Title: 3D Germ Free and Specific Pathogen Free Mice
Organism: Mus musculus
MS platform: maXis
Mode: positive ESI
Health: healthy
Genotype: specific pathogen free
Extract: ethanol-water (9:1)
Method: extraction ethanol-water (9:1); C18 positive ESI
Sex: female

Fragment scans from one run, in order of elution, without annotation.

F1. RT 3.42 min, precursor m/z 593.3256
129.1021:29 131.0799:14 173.1297:25 185.1640:18 201.1200:23 242.1520:17 270.1184:19 278.1383:14 327.1635:14 414.1997:20 476.2761:19 539.2623:15 550.3000:21 593.3210:100

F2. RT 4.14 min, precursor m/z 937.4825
199.1038:13 296.1339:10 357.2657:10 430.2294:100 431.2300:25 511.1252:10 543.3105:37 544.3156:28 706.3843:10 739.4161:10 771.1933:12 800.2390:14 841.8729:11 935.4980:20

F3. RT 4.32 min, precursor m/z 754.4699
141.1007:19 159.0874:15 213.1634:19 227.1756:19 243.1385:17 256.1275:19 261.1413:19 284.1271:31 325.1890:18 397.2055:30 415.2199:100 416.2236:38 510.2972:19 528.3010:15

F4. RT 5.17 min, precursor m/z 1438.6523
139.0327:9 163.0628:13 169.0467:12 175.1671:10 263.1977:15 271.0782:15 331.1023:100 332.1035:34 431.2743:11 457.3661:19 458.3689:10 633.3947:10 651.4116:12 1045.8422:10

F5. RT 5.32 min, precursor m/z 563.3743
129.1007:14 148.0049:11 168.0792:12 175.1147:13 182.1308:12 214.0816:11 215.1008:13 263.1981:13 286.9904:11 297.2367:13 422.1019:15 483.2546:11 561.3133:12 563.3747:100

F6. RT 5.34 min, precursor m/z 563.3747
158.0911:9 159.1250:9 170.0434:9 216.0609:9 222.1131:11 276.1632:10 317.1805:10 431.2829:9 449.2715:9 480.4643:11 484.2975:9 523.3086:9 547.0405:11 563.3771:100

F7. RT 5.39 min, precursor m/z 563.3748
91.0495:12 98.9884:12 121.1019:14 126.0471:15 131.0070:11 145.0859:12 216.0667:11 246.9702:13 335.1832:12 411.8887:12 436.0806:13 450.7473:15 464.1993:11 563.3766:100

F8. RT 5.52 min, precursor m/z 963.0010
129.0536:73 147.0629:72 162.0493:80 175.1485:69 271.0957:86 305.0873:100 472.2939:84 504.1421:92 635.4202:74 734.2997:72 762.4344:68 842.2640:68 922.0236:86 950.5080:72

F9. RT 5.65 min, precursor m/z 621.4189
119.0087:11 177.0532:10 178.1658:12 198.0168:12 215.1413:11 243.2107:13 363.3744:11 367.2002:10 467.1545:11 481.0086:11 501.3924:11 561.2860:11 610.7706:13 621.4159:100

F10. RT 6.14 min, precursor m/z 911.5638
86.0870:8 169.0160:7 184.0729:8 420.9878:7 437.1913:100 437.2587:7 437.3772:7 437.9955:6 438.1992:15 439.2031:11 440.1961:14 511.2560:6 518.4818:7 872.3502:6

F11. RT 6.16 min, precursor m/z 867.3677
295.1153:4 328.3509:4 342.0048:4 346.8782:4 437.1929:12 453.1679:100 453.2468:5 454.1716:31 454.2681:8 455.0622:5 455.1706:17 456.1748:6 573.2672:4 706.0500:5

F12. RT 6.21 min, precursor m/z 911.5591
104.1039:9 233.1154:5 246.0680:5 260.1140:5 396.9184:5 437.1919:100 438.1962:26 439.1977:12 481.3138:5 589.2109:5 648.1408:5 672.6135:6 798.8386:6 835.5798:5

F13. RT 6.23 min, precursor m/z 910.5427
104.1081:13 342.4241:12 385.2243:11 437.1919:100 438.1936:29 439.1848:13 454.1723:13 486.8688:10 498.2509:15 675.1479:13 692.9438:11 738.8002:13 810.3080:10 849.0402:12

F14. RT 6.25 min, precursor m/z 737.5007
113.0419:7 259.0607:7 299.2688:7 423.2869:7 437.1918:11 439.2246:7 490.9698:9 508.2442:6 575.8024:7 580.1512:10 639.0493:6 677.0554:7 723.2091:7 737.5020:100

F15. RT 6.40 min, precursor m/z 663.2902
131.9279:4 135.1188:5 151.1092:5 155.0095:26 161.1341:6 211.0389:7 229.0457:11 234.9766:6 247.0609:6 263.2358:7 290.9993:8 309.0110:6 337.2735:100 338.2744:19

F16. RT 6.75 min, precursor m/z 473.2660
95.0938:5 109.1054:5 120.9709:7 195.0022:7 313.2755:15 353.2716:5 393.3151:4 415.2216:10 416.2270:5 433.2328:100 434.2354:12 449.1970:5 458.2609:4

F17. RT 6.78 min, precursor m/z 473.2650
137.1337:11 175.1487:11 194.9991:9 231.1772:10 313.2720:10 315.2786:9 372.7790:9 409.3178:9 415.2240:20 415.2601:10 416.2194:12 433.2316:100 434.2414:9 471.3100:10

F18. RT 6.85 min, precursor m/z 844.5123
104.1072:28 105.1149:7 123.0568:9 184.0744:15 185.0775:7 288.1466:8 297.1305:7 459.2468:19 497.3407:11 518.3226:100 518.3959:7 519.3215:25 520.3284:10 842.6584:7

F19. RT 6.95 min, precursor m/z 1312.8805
438.2972:100 439.3000:17 875.5861:19 876.5956:7

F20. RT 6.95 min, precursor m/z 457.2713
115.0735:5 140.9307:5 176.9907:30 230.0874:5 284.2949:14 290.9300:5 308.9364:8 337.2697:9 364.9705:6 399.2296:13 417.2359:100 418.2397:23 433.2082:9 451.2119:9

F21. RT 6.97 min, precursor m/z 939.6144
104.1069:14 443.2517:12 444.2521:4 480.3428:16 481.3466:5 501.9761:5 502.3256:100 503.3315:35 504.3385:15

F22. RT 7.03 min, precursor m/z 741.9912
81.1020:10 104.1077:37 255.1111:12 395.7783:10 443.2502:24 480.3459:34 481.3420:13 499.8188:25 502.3263:100 503.3302:28 504.3401:15 578.8340:11 598.2777:11 739.4850:14

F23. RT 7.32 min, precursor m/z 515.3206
95.0823:13 104.1083:15 301.9264:11 303.2369:13 325.1893:15 327.2358:20 371.1806:12 395.2973:11 423.1606:11 424.1835:13 457.2689:19 479.3153:13 513.4700:11 515.3198:100

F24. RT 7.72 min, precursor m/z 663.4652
184.0763:14 199.1232:15 212.1023:14 213.0877:12 224.8825:16 275.1200:13 303.1358:12 305.8692:18 356.3605:13 369.2523:14 406.2116:13 447.2256:17 482.3741:14 663.4678:100

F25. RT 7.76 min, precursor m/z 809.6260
351.2501:100 351.3101:4 352.2531:26 353.2547:7 481.3632:23 482.3708:10

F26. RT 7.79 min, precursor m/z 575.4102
86.0943:10 104.1081:18 109.1076:15 112.0297:15 133.1041:13 184.0757:29 230.1388:13 237.2249:15 242.2881:14 250.1701:11 348.7432:11 393.3508:12 405.3432:14 575.4121:100

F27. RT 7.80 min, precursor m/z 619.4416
184.0701:12 268.0251:8 270.1478:8 293.2369:11 297.0035:8 332.2854:9 351.2534:8 424.2526:11 498.1445:8 535.1020:9 557.2419:9 575.2922:9 617.1900:10 619.4402:100

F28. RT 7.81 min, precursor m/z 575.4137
49.0606:10 112.0235:14 184.0732:42 184.0999:10 203.0333:11 230.1390:10 249.1528:10 254.1413:10 332.1227:10 348.2389:10 353.0966:10 387.2407:10 411.7885:11 575.4108:100

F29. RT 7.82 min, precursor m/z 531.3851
88.0737:8 129.0533:7 131.0027:9 143.0224:11 148.0002:8 269.0313:7 287.1589:10 360.2897:8 375.7022:9 395.0286:8 432.2830:7 477.9276:7 487.4003:6 531.3859:100

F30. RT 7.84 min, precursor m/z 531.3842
104.1061:10 115.9623:11 116.0715:9 142.9438:9 173.0218:9 205.0207:9 226.1336:11 251.1017:10 277.2083:10 278.9949:10 317.2054:12 343.2230:10 485.3526:9 531.3885:100

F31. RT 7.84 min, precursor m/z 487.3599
168.9849:12 237.1301:8 261.0771:8 275.9453:8 293.1791:7 371.1729:7 409.3472:9 419.1705:8 420.1763:9 424.2486:14 427.2633:9 434.1155:9 467.3442:11 487.3596:100

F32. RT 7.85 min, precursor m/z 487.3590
93.0692:12 107.0862:10 146.0859:9 160.0364:12 177.0929:10 241.0116:10 242.2847:9 351.2642:10 368.1989:10 371.2414:10 419.9395:11 449.2879:11 485.3519:12 487.3618:100

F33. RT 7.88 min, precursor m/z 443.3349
93.0694:9 95.9097:9 105.0718:10 119.0826:10 161.1364:9 175.0489:9 209.8274:10 216.8741:9 224.8769:9 230.1931:9 248.2591:9 270.2296:9 441.2963:9 443.3350:100

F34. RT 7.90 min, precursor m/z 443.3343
107.0823:9 135.1115:10 149.1341:14 157.1014:10 173.1404:11 175.0122:9 189.0360:10 205.1612:9 220.1801:9 246.1902:9 322.3029:9 437.7349:10 441.2982:13 443.3346:100

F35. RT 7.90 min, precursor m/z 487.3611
80.9465:9 106.0092:13 131.0846:10 140.0662:12 195.0105:10 197.0506:12 214.1167:10 337.7579:12 351.2538:9 354.2106:12 369.1997:12 372.1620:11 467.2733:10 487.3608:100

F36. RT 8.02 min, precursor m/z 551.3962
83.0886:12 112.0274:13 137.1336:24 149.0124:22 153.1294:13 189.0820:12 206.1208:21 243.1466:24 323.2021:12 337.2751:12 374.2568:100 374.7595:90 375.7515:12 377.2635:14

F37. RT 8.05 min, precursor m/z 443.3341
87.0560:20 107.0842:13 119.0826:16 178.7874:12 189.1642:11 191.1790:11 215.0452:11 219.1759:13 229.1928:13 301.2458:12 333.2789:14 408.3381:13 441.2556:11 443.3324:100

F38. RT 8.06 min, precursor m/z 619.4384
109.0847:16 109.1055:14 126.0538:16 135.0004:15 206.0522:12 228.9701:15 267.1259:13 267.1632:12 309.2824:16 499.1474:14 537.3066:13 598.4246:13 617.4014:14 619.4418:100

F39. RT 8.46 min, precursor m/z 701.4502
86.0962:10 135.0167:12 198.9160:10 267.2642:13 273.1194:13 308.8563:10 351.2163:14 353.2608:10 371.2496:14 372.9560:11 373.2122:100 373.2795:11 374.2112:28 528.2498:10

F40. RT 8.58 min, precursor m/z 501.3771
105.0698:12 119.0523:13 119.0936:12 131.0163:13 142.9455:12 169.0083:10 198.1039:12 358.2400:11 443.2335:10 463.4079:10 483.9481:12 499.2991:12 499.3365:14 501.3737:100

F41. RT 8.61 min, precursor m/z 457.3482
63.0546:10 107.0472:12 185.0125:15 199.0197:10 217.1200:12 223.0325:9 225.0915:11 231.2166:14 273.1522:13 305.1330:12 313.2701:11 347.3080:11 390.2424:10 457.3500:100

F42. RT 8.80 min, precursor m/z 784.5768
146.9836:24 184.0741:100 184.1159:13 185.0737:17 205.1572:13 283.2509:13 300.0533:16 357.1343:13 372.9672:15 445.0889:13 451.2455:16 546.3573:13 597.3263:12 780.5786:14

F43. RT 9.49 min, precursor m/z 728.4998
117.0902:12 153.0952:12 175.1307:13 184.0739:18 186.1213:24 215.1419:12 262.1739:12 274.1918:12 336.8819:13 361.9785:12 503.3408:14 685.4366:100 686.4424:62 728.5041:18

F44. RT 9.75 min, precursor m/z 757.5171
82.9401:16 117.0927:20 157.1002:14 175.1324:20 184.0750:100 186.1250:15 215.1459:28 233.1784:20 244.1628:34 368.3096:14 392.2797:14 423.8101:15 679.4465:16 757.5196:35

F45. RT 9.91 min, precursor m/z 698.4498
87.0425:25 145.0860:9 200.1224:16 203.1317:15 229.1449:10 258.1616:8 261.2188:8 319.2106:8 389.3914:13 515.3232:9 539.4062:11 548.6467:9 696.4747:8 698.4525:100

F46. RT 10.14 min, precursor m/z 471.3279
162.9082:11 163.0173:8 165.0924:10 178.9014:13 180.0998:12 195.1792:10 197.1197:10 284.8115:16 298.2582:8 324.8299:10 451.0082:9 469.3842:37 469.4410:22 471.3268:100

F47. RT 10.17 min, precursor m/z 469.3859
101.0422:10 104.9802:11 239.0811:10 265.1333:14 268.9308:10 281.0043:10 299.1385:10 300.9049:13 332.2532:11 358.9817:12 399.1204:13 427.2802:14 454.3424:10 469.3879:100

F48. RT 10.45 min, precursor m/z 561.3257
146.9066:14 158.9672:20 208.9531:14 214.8822:16 264.8648:15 309.3177:15 331.0692:13 401.2078:16 405.2153:14 515.3189:22 524.3326:18 559.3801:75 559.5217:14 561.3259:100

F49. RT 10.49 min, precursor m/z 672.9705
101.1018:74 117.0886:57 157.1213:74 177.1430:56 203.1234:100 235.1562:86 272.1736:53 277.1646:60 371.9002:52 507.0385:57 669.9172:85 670.4255:68 670.6031:56 671.4487:60

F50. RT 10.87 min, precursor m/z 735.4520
97.0696:28 97.1029:19 107.9665:19 157.1428:19 177.1177:20 184.0703:31 184.8746:22 226.9601:20 255.1561:20 280.1549:18 326.7789:21 359.1922:19 733.4922:35 735.4489:100

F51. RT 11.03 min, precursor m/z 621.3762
215.0919:15 226.9503:16 250.2487:15 263.1963:28 313.1805:100 314.1849:18 315.1823:16 388.8966:17 457.1001:16 553.3869:54 554.3863:29 573.3526:23 619.3619:48 621.3690:28

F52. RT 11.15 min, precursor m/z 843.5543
87.0430:45 200.1221:57 203.1304:66 204.1394:22 229.1442:66 258.1626:38 261.1674:33 293.1997:23 316.2115:22 319.2157:21 359.2075:26 472.2476:21 472.8136:21 843.5532:100

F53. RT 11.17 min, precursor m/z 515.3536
115.9707:11 129.1320:11 181.9454:13 204.9862:13 213.0210:12 226.9471:14 233.7988:12 284.8051:12 308.8034:11 318.8123:13 397.7902:13 467.1587:11 470.3263:12 515.3505:100

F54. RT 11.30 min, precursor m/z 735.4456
88.8961:15 120.0060:23 158.9626:18 162.9944:29 176.0624:22 216.0078:21 226.9537:20 257.1789:24 284.8148:18 291.2177:20 343.7692:16 617.8941:16 732.2806:19 735.4473:100

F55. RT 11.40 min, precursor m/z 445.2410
80.9468:13 95.0819:10 107.9641:11 184.8876:10 187.9137:11 206.8915:13 226.1270:11 242.8447:11 263.1779:10 341.1995:10 399.2378:25 421.1985:10 443.2917:10 445.2390:100

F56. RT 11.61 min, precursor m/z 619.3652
117.9825:19 162.9965:30 176.0698:21 216.9155:32 240.0332:18 247.0470:18 430.4920:17 431.9991:19 442.7830:20 573.3570:21 579.3727:17 615.5652:18 616.5842:19 619.3627:100

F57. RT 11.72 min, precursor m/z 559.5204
87.0455:23 120.9925:27 122.9869:23 132.9857:24 135.0060:43 158.9656:44 218.9147:37 266.9051:24 284.8200:23 457.2804:43 489.2477:24 543.3401:22 557.4600:25 559.5236:100

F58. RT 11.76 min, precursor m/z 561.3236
120.9160:11 135.0050:19 148.9615:13 162.0526:14 217.9231:13 223.1480:12 327.3394:12 336.9832:11 515.3221:18 559.3211:14 559.3774:71 559.4546:18 559.5144:100 561.3314:54

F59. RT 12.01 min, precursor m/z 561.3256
90.9785:13 134.9988:12 158.9628:25 160.0312:13 166.1028:14 272.9874:12 457.2607:13 507.3473:13 515.3134:19 515.4026:13 516.3191:12 559.3777:52 559.5143:100 561.3255:74

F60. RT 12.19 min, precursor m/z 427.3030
90.9780:10 184.8937:9 226.9503:33 230.0365:9 267.9049:9 292.9819:9 293.3120:12 310.8720:9 311.3032:11 415.0500:10 423.9787:9 425.2907:12 425.3519:13 427.3040:100
